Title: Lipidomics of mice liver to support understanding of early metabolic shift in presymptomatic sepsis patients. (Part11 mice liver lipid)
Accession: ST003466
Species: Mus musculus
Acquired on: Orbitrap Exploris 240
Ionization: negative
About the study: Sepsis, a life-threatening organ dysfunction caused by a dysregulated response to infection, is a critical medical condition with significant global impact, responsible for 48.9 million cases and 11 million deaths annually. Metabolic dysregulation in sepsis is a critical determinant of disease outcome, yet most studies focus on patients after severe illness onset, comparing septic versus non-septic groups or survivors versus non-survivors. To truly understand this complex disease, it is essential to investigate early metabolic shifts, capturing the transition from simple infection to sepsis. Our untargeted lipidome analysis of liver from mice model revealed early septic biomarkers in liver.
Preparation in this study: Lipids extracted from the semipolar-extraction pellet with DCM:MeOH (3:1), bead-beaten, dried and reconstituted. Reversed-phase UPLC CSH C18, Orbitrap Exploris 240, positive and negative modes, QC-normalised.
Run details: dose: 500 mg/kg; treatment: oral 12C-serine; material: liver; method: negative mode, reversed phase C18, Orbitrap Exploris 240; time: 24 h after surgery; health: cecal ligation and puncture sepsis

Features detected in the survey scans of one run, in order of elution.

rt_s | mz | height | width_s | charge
751 | 756.554 | 1.7e5 | 11 | 1
751 | 1030.551 | 1.2e5 | 16 | 1
751 | 822.578 | 1.1e5 | 14 | -
751 | 884.569 | 7.5e4 | 13 | -
751 | 778.338 | 7.1e4 | 11 | -
754 | 830.646 | 1.1e5 | 13 | 1
757 | 524.850 | 5.7e4 | 135 | -
759 | 486.882 | 5.6e4 | 124 | -
759 | 456.862 | 5.4e4 | 42 | -
759 | 384.875 | 5.2e4 | 150 | -
759 | 554.869 | 5.8e4 | 133 | -
759 | 489.829 | 4.9e4 | 25 | -
761 | 288.936 | 2.5e5 | 179 | -
761 | 378.858 | 6.2e4 | 126 | -
761 | 560.819 | 5.3e4 | 132 | -
762 | 248.900 | 1.3e5 | 163 | -
763 | 372.901 | 2.3e5 | 176 | -
764 | 255.822 | 1.6e5 | 157 | -
764 | 239.949 | 1.6e5 | 3 | -
764 | 225.897 | 1.5e5 | 3 | -
764 | 231.918 | 1.1e5 | 7 | -
764 | 762.369 | 1.0e5 | 9 | 1
764 | 230.843 | 7.1e4 | 17 | -
764 | 271.921 | 6.4e4 | 6 | -
764 | 305.936 | 6.4e4 | 7 | -
764 | 361.889 | 6.1e4 | 3 | -
764 | 239.903 | 6.0e4 | 3 | -
764 | 299.866 | 5.9e4 | 126 | -
764 | 227.894 | 5.7e4 | 3 | -
764 | 241.947 | 5.7e4 | 6 | -
764 | 628.806 | 5.3e4 | 42 | -
764 | 349.944 | 5.0e4 | 11 | -
764 | 319.889 | 4.9e4 | 18 | -
765 | 752.341 | 1.8e5 | 11 | 1
765 | 322.887 | 6.3e4 | 153 | -
765 | 297.869 | 5.8e4 | 127 | -
765 | 802.356 | 5.7e4 | 11 | 1
765 | 200.859 | 5.8e4 | 4 | -
766 | 796.577 | 6.8e4 | 12 | -
766 | 749.499 | 4.9e4 | 11 | -
